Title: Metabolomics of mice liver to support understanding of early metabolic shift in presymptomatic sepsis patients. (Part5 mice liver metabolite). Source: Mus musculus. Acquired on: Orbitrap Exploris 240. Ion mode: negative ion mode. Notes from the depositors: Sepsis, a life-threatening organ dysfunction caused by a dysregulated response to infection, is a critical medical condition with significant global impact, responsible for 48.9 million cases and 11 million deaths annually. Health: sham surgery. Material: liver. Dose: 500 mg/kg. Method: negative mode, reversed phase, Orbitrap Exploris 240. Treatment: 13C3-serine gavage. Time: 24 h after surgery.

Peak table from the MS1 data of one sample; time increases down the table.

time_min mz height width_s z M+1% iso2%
5.96 286.177 1.3e5 3 - - -
5.96 355.028 1.1e5 3 - - -
5.96 558.238 9.2e4 3 - - -
5.96 481.144 8.6e4 3 - - -
5.96 319.052 8.5e4 3 - - -
5.96 808.444 6.9e4 3 - - -
5.96 357.025 6.5e4 3 - - -
5.96 297.143 6.2e4 3 - - -
5.96 400.170 5.6e4 3 - - -
5.96 332.183 4.5e4 3 - - -
5.96 343.149 4.5e4 3 - - -
5.96 475.011 4.4e4 3 - - -
5.97 538.165 3.2e5 3 1 27 14
5.97 457.192 8.3e4 3 - - -
5.97 422.194 4.6e4 3 - - -
5.98 699.424 2.5e5 3 2 72 -
5.98 373.123 1.6e5 3 - - -
5.98 358.047 1.6e5 3 - - -
5.98 241.119 1.5e5 3 - - -
5.98 722.427 1.0e5 2 - - -
5.98 281.112 9.9e4 3 - - -
5.98 313.049 9.1e4 3 - - -
5.98 348.018 7.1e4 3 - - -
5.99 330.204 1.1e5 3 - - -
5.99 788.864 1.0e5 3 2 89 -
5.99 444.211 9.9e4 3 1 18 -
5.99 535.266 8.7e4 3 - - -
5.99 562.284 5.5e4 3 - - -
5.99 408.177 5.2e4 3 - - -
6.00 350.172 2.3e5 3 1 19 -
6.00 407.157 1.8e5 3 - - -
6.00 458.226 8.9e4 3 - - -
6.00 391.946 5.8e4 3 - - -
6.01 130.087 1.9e5 3 - - -
6.01 359.107 1.9e5 3 - - -
6.01 344.031 1.3e5 3 - - -
6.01 267.081 1.3e5 3 - - -
6.01 345.039 9.7e4 3 - - -
6.01 506.223 5.7e4 3 - - -
6.01 299.034 5.5e4 3 - - -
6.01 355.969 4.6e4 3 - - -
6.01 413.027 4.4e4 3 - - -
6.02 414.186 3.0e5 3 1 21 -
6.02 332.125 1.8e5 3 - - -
6.02 267.096 1.2e5 3 - - -
6.02 336.170 1.1e5 3 - - -
6.02 488.267 7.9e4 3 - - -
6.02 363.189 7.1e4 3 - - -
6.02 947.508 5.2e4 3 1 56 -
6.02 411.148 4.4e4 2 - - -
6.04 843.495 3.1e5 3 1 44 -
6.04 291.102 9.0e4 3 - - -
6.04 288.157 8.4e4 3 - - -
6.04 791.442 6.7e4 3 - - -
6.04 371.230 4.5e4 4 - - -
6.04 582.192 4.3e4 3 - - -
6.05 227.140 3.2e5 13 1 12 -
6.05 240.135 1.4e5 3 - - -
6.05 308.138 9.0e4 3 - - -
6.05 361.155 6.8e4 3 - - -
6.05 373.173 5.0e4 4 - - -
6.05 331.141 4.8e4 3 - - -
6.05 330.167 4.6e4 4 - - -
6.06 321.985 2.9e5 3 - - -
6.06 332.014 2.1e5 3 - - -
6.06 347.089 1.8e5 3 - - -
6.06 199.109 1.5e5 3 - - -
6.06 357.961 1.3e5 4 - - -
6.06 359.958 8.6e4 3 - - -
6.06 323.982 8.5e4 3 - - -
6.06 579.830 8.3e4 3 - - -
6.06 318.167 8.2e4 3 - - -
6.06 438.073 8.0e4 3 - - -
6.06 536.200 7.7e4 3 - - -
6.06 322.993 7.2e4 3 - - -
6.06 734.386 4.6e4 3 - - -
6.07 350.021 1.1e5 3 - - -
6.07 339.992 7.9e4 3 - - -
6.07 365.097 7.3e4 3 - - -
6.07 407.144 6.9e4 3 - - -
6.07 351.028 5.7e4 3 - - -
6.07 473.187 5.5e4 3 - - -
6.07 375.969 5.1e4 3 - - -
6.08 715.419 1.3e5 3 2 82 -
6.08 378.039 6.9e4 3 - - -
6.09 423.037 1.3e5 3 - - -
6.09 316.188 1.0e5 3 - - -
6.09 92.920 8.6e4 86 - - -
6.09 320.129 8.6e4 3 - - -
6.09 334.144 8.3e4 3 - - -
6.09 865.983 6.8e4 3 2 120 -
6.09 171.012 6.4e4 7 - - -
6.09 569.367 5.8e4 3 - - -
6.09 346.102 5.5e4 3 - - -
6.09 344.183 5.4e4 4 - - -
6.09 405.251 5.2e4 3 - - -
6.10 302.172 1.3e5 3 - - -
6.10 318.149 1.0e5 3 - - -
6.10 671.369 1.0e5 3 2 96 -
6.10 366.167 6.0e4 3 - - -
6.10 387.189 5.7e4 3 - - -
6.10 432.143 4.7e4 3 - - -
6.11 102.949 2.9e5 6 - - -
6.11 364.049 2.4e5 6 - - -
6.11 357.251 1.7e5 3 - - -
6.11 354.020 1.5e5 3 - - -
6.11 330.204 1.2e5 3 - - -
6.11 708.383 1.1e5 3 2 85 -
6.11 356.017 6.3e4 2 - - -
6.12 320.162 1.2e5 3 - - -
6.12 599.317 1.2e5 3 - - -
6.12 674.343 7.4e4 3 - - -
6.12 649.314 5.5e4 3 - - -
6.14 396.022 2.7e5 3 - - -
6.14 508.191 1.9e5 3 - - -
6.14 358.198 1.8e5 3 - - -
6.14 375.121 1.7e5 3 - - -
6.14 277.086 1.3e5 3 - - -
6.14 315.117 1.3e5 5 - - -
6.14 385.993 9.6e4 3 - - -
6.14 398.018 8.0e4 3 - - -
6.14 201.124 7.5e4 5 - - -
6.14 462.186 6.7e4 3 - - -
6.14 408.178 6.5e4 3 - - -
6.14 237.101 5.4e4 4 - - -
6.14 361.053 5.2e4 3 - - -
6.14 482.719 5.2e4 3 - - -
6.15 260.104 2.0e5 3 - - -
6.15 636.342 2.0e5 3 2 76 -
6.15 274.120 1.3e5 3 - - -
6.15 350.172 1.2e5 3 - - -
6.15 491.291 1.1e5 3 - - -
6.15 703.379 9.0e4 3 - - -
6.15 464.165 5.6e4 3 - - -
6.16 459.319 3.0e5 3 1 26 -
6.16 348.005 2.7e5 3 - - -
6.16 300.193 2.6e5 3 - - -
6.16 349.013 2.2e5 3 1 19 -
6.16 319.052 1.2e5 3 - - -
6.16 364.188 1.0e5 3 - - -
6.16 271.070 9.2e4 3 - - -
6.16 438.073 8.8e4 3 - - -
6.16 343.149 8.8e4 3 - - -
6.16 338.984 8.7e4 3 - - -
6.16 378.167 7.8e4 2 - - -
6.16 297.143 7.6e4 3 - - -
6.16 431.288 5.9e4 4 - - -
6.16 286.177 5.7e4 3 - - -
6.16 558.237 5.4e4 5 - - -
6.16 337.976 5.4e4 3 - - -
6.16 417.000 5.1e4 5 - - -
6.16 485.225 4.8e4 3 - - -
6.17 385.257 1.9e5 3 - - -
6.17 366.215 1.3e5 3 - - -
6.17 329.081 1.1e5 3 - - -
6.17 355.028 9.7e4 3 - - -
6.17 324.133 8.5e4 6 - - -
6.17 145.051 8.5e4 5 - - -
6.17 366.046 7.6e4 5 - - -
6.17 372.214 7.5e4 3 - - -
6.17 357.025 6.7e4 3 - - -
6.17 318.167 6.7e4 3 - - -
6.17 365.053 5.5e4 5 - - -
6.17 370.084 4.4e4 3 - - -
6.18 142.051 1.6e5 3 - - -
6.18 402.150 1.2e5 4 - - -
6.18 279.951 1.1e5 3 - - -
6.18 288.157 1.1e5 7 - - -
6.18 317.924 9.1e4 3 - - -
6.18 615.822 9.0e4 3 - - -
6.18 258.042 5.8e4 3 - - -
6.19 359.974 1.8e5 3 1 39 63
6.19 334.977 1.3e5 3 - - -
6.19 148.044 1.2e5 3 - - -
6.19 335.034 1.2e5 3 - - -
6.19 315.927 1.1e5 3 - - -
6.19 761.432 1.0e5 3 - - -
6.19 303.096 9.6e4 3 - - -
6.19 859.400 8.2e4 3 - - -
6.19 324.948 8.0e4 3 - - -
6.19 325.005 7.8e4 3 - - -
6.19 117.056 6.1e4 3 - - -
6.19 346.162 5.6e4 4 - - -
6.20 364.036 2.4e5 3 1 26 -
6.20 379.112 1.8e5 3 - - -
6.20 354.008 1.8e5 3 - - -
6.20 389.984 7.5e4 3 - - -
6.20 356.004 5.5e4 3 - - -
6.20 334.026 4.5e4 3 - - -
6.21 272.162 1.1e5 3 - - -
6.21 330.167 1.0e5 5 - - -
6.21 740.410 9.7e4 3 - - -
6.21 446.168 8.1e4 2 - - -
6.21 470.310 6.5e4 3 - - -
6.22 136.910 3.3e5 105 - - -
6.22 388.173 1.3e5 3 - - -
6.22 207.837 7.9e4 9 - - -
6.22 392.183 6.8e4 3 - - -
6.22 568.261 6.6e4 3 - - -
6.22 814.458 5.8e4 3 - - -
